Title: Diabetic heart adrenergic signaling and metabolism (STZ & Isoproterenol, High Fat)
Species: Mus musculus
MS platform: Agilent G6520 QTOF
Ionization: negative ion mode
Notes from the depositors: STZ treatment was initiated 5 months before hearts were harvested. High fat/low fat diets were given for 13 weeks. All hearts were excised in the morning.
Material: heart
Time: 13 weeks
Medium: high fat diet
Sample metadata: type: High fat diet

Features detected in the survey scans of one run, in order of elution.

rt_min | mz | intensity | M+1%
21.34 | 580.023 | 1.9e3 | -
21.37 | 358.108 | 2.4e3 | -
21.39 | 509.072 | 2.8e3 | 22
21.39 | 344.094 | 2.3e3 | 21
21.39 | 261.061 | 1.4e3 | -
21.40 | 247.043 | 2.4e3 | -
21.40 | 270.879 | 8.1e2 | -
21.42 | 350.844 | 4.0e3 | 23
21.42 | 196.893 | 3.2e3 | -
21.42 | 399.988 | 2.0e3 | -
21.42 | 419.989 | 1.5e3 | -
21.42 | 421.990 | 1.2e3 | -
21.44 | 440.009 | 1.9e3 | -
21.44 | 748.030 | 1.0e3 | -
21.44 | 159.883 | 1.0e3 | -
21.45 | 405.988 | 1.5e3 | -
21.45 | 192.900 | 1.3e3 | -
21.47 | 732.051 | 3.4e3 | -
21.47 | 747.294 | 2.3e3 | 41
21.47 | 466.975 | 2.2e3 | -
21.47 | 748.022 | 1.2e3 | -
21.47 | 178.876 | 9.7e2 | -
21.49 | 1080.088 | 9.1e2 | -
21.50 | 1058.105 | 1.7e3 | -
21.52 | 371.009 | 1.2e3 | -
21.54 | 371.008 | 1.4e3 | -
21.54 | 432.982 | 1.3e3 | -
21.54 | 448.953 | 1.1e3 | -
21.54 | 582.944 | 1.0e3 | -
21.55 | 504.970 | 3.8e3 | 21
21.55 | 450.995 | 3.7e3 | 21
21.55 | 1087.057 | 1.8e3 | -
21.55 | 350.031 | 1.8e3 | 23
21.57 | 755.010 | 4.0e3 | 33
21.57 | 291.068 | 1.7e3 | -
21.57 | 442.935 | 1.7e3 | -
21.57 | 138.971 | 1.5e3 | -
21.57 | 698.066 | 1.4e3 | -
21.57 | 1103.031 | 1.3e3 | 46
21.57 | 428.979 | 1.2e3 | -
21.57 | 482.950 | 8.6e2 | -
21.57 | 720.015 | 8.4e2 | -
21.57 | 598.964 | 8.2e2 | -
21.59 | 577.036 | 2.0e3 | 28
21.59 | 150.971 | 2.0e3 | -
21.59 | 373.019 | 1.2e3 | -
21.60 | 719.028 | 2.6e3 | -
21.60 | 267.060 | 2.3e3 | 20
21.60 | 466.972 | 2.2e3 | -
21.60 | 510.959 | 2.2e3 | -
21.60 | 703.045 | 2.1e3 | 31
21.60 | 1081.053 | 2.1e3 | 43
21.60 | 734.018 | 1.7e3 | 57
21.60 | 291.071 | 1.6e3 | -
21.60 | 640.914 | 1.5e3 | -
21.60 | 564.937 | 1.3e3 | 42
21.60 | 1088.062 | 9.5e2 | -
21.60 | 422.946 | 8.7e2 | -
21.62 | 906.076 | 1.1e3 | -
21.62 | 580.027 | 8.8e2 | -
21.62 | 312.885 | 8.5e2 | -
21.62 | 796.985 | 8.1e2 | -
21.64 | 739.020 | 4.0e3 | 33
21.64 | 390.986 | 2.6e3 | -
21.64 | 385.979 | 2.4e3 | -
21.64 | 484.960 | 1.7e3 | 27
21.64 | 96.963 | 1.6e3 | -
21.64 | 654.097 | 9.2e2 | 37
21.64 | 761.001 | 8.5e2 | 44
21.65 | 426.981 | 3.2e3 | -
21.65 | 346.040 | 1.3e3 | -
21.65 | 705.106 | 1.1e3 | -
21.65 | 136.025 | 9.4e2 | -
21.67 | 192.979 | 1.6e3 | -
21.67 | 432.985 | 1.4e3 | -
21.67 | 588.934 | 1.3e3 | 31
21.67 | 737.013 | 1.2e3 | 31
21.69 | 658.924 | 1.3e3 | 43
21.69 | 560.047 | 1.1e3 | -
21.69 | 582.949 | 8.7e2 | -
21.70 | 229.003 | 2.6e3 | -
21.70 | 386.980 | 1.8e3 | -
21.72 | 528.969 | 1.7e3 | -
21.72 | 776.994 | 1.3e3 | -
21.74 | 408.986 | 1.1e3 | -
21.77 | 426.975 | 2.6e3 | -
21.77 | 405.982 | 1.2e3 | -
21.77 | 449.997 | 1.1e3 | -
21.79 | 828.960 | 1.1e3 | -
21.80 | 524.924 | 2.5e3 | -
21.80 | 420.952 | 1.5e3 | -
21.82 | 159.882 | 2.2e3 | -
21.82 | 135.886 | 2.2e3 | -
21.82 | 270.876 | 1.8e3 | -
21.82 | 137.883 | 8.5e2 | -
21.84 | 132.892 | 1.1e3 | -
21.85 | 274.868 | 4.1e3 | 20
21.85 | 192.900 | 3.6e3 | -
21.85 | 178.878 | 2.4e3 | -
21.87 | 428.817 | 1.5e3 | 28
21.87 | 461.258 | 1.0e3 | -
21.89 | 117.921 | 1.2e3 | -
21.94 | 487.262 | 9.0e2 | -
21.95 | 637.088 | 2.1e3 | -
21.95 | 228.999 | 1.9e3 | -
21.95 | 317.086 | 9.2e2 | -
21.95 | 428.958 | 8.8e2 | -
21.95 | 404.117 | 8.5e2 | -
21.97 | 96.002 | 1.6e3 | -
21.97 | 388.977 | 1.4e3 | -
21.99 | 132.021 | 4.0e3 | -
21.99 | 646.091 | 1.7e3 | -
21.99 | 227.054 | 1.7e3 | -
21.99 | 285.058 | 1.5e3 | -
21.99 | 114.996 | 1.3e3 | -
21.99 | 325.091 | 1.3e3 | -
21.99 | 173.045 | 1.3e3 | -
22.00 | 336.001 | 3.9e3 | -
22.00 | 168.020 | 2.9e3 | -
22.00 | 303.069 | 2.7e3 | -
22.00 | 311.034 | 1.7e3 | -
22.00 | 202.023 | 1.4e3 | -
22.00 | 457.088 | 8.3e2 | -
22.02 | 588.121 | 4.2e3 | 29
22.02 | 116.923 | 1.7e3 | -
22.02 | 389.051 | 1.2e3 | -
22.02 | 461.247 | 9.7e2 | -
22.02 | 704.087 | 9.3e2 | -
22.03 | 597.122 | 3.8e3 | 19
22.03 | 684.110 | 2.8e3 | 24
22.03 | 397.986 | 1.6e3 | -
22.03 | 700.080 | 8.9e2 | 45
22.05 | 422.068 | 1.0e3 | -
22.07 | 686.096 | 2.1e3 | -
22.07 | 513.967 | 1.6e3 | -
22.10 | 396.844 | 1.3e3 | -
22.10 | 189.028 | 8.3e2 | -
22.10 | 259.006 | 8.1e2 | -
22.12 | 234.909 | 2.9e3 | -
22.12 | 288.896 | 2.5e3 | 17
22.13 | 233.912 | 2.6e3 | -
22.13 | 292.877 | 2.5e3 | 26
22.13 | 332.013 | 2.2e3 | 26
22.13 | 214.903 | 1.7e3 | -
22.13 | 350.842 | 1.3e3 | -
22.15 | 332.016 | 2.0e3 | 28
22.15 | 210.918 | 1.6e3 | -
22.15 | 310.886 | 1.6e3 | -
22.15 | 687.022 | 1.6e3 | -
22.15 | 396.847 | 1.5e3 | -
22.15 | 364.872 | 1.5e3 | -
22.17 | 208.923 | 3.4e3 | -
22.17 | 312.891 | 1.3e3 | -
22.17 | 123.998 | 9.7e2 | -
22.18 | 386.969 | 1.6e3 | -
22.20 | 259.910 | 9.8e2 | -
22.20 | 335.884 | 9.2e2 | -
22.22 | 281.234 | 1.5e3 | -
22.22 | 125.017 | 1.2e3 | -
22.22 | 308.996 | 1.2e3 | -
22.23 | 579.004 | 3.1e3 | -
22.23 | 580.022 | 2.1e3 | -
22.27 | 154.985 | 1.8e3 | -
22.28 | 248.965 | 8.9e2 | -
22.30 | 410.063 | 1.4e3 | -
22.32 | 85.023 | 2.9e3 | -
22.32 | 661.047 | 1.6e3 | -
22.33 | 300.998 | 3.0e3 | -
22.33 | 452.928 | 1.1e3 | -
22.35 | 411.059 | 4.4e3 | 22
22.35 | 87.002 | 2.8e3 | -
22.35 | 212.989 | 2.0e3 | -
22.35 | 300.000 | 1.3e3 | -
22.35 | 346.034 | 8.1e2 | -
22.37 | 147.020 | 3.3e3 | -
22.37 | 212.987 | 2.0e3 | -
22.38 | 378.973 | 3.6e3 | -
22.38 | 451.929 | 1.9e3 | -
22.38 | 67.014 | 1.3e3 | -
22.38 | 407.264 | 1.2e3 | -
22.40 | 425.074 | 1.8e3 | -
22.42 | 764.021 | 2.0e3 | 31
22.43 | 449.932 | 1.9e3 | -
22.43 | 528.906 | 1.2e3 | 38
22.43 | 377.976 | 1.0e3 | -
22.53 | 184.975 | 2.2e3 | -
22.55 | 172.991 | 2.8e3 | -
22.57 | 194.899 | 3.6e3 | -
22.57 | 312.894 | 1.4e3 | -
22.60 | 257.912 | 1.4e3 | -
22.63 | 228.998 | 1.4e3 | -
22.63 | 262.993 | 1.1e3 | -
22.65 | 196.965 | 2.1e3 | -
22.65 | 152.976 | 9.0e2 | -
22.65 | 938.963 | 8.5e2 | -
22.67 | 207.057 | 1.9e3 | -
22.71 | 168.980 | 2.5e3 | -
22.71 | 260.906 | 8.6e2 | -
22.73 | 194.897 | 3.6e3 | -
22.73 | 324.929 | 8.9e2 | -
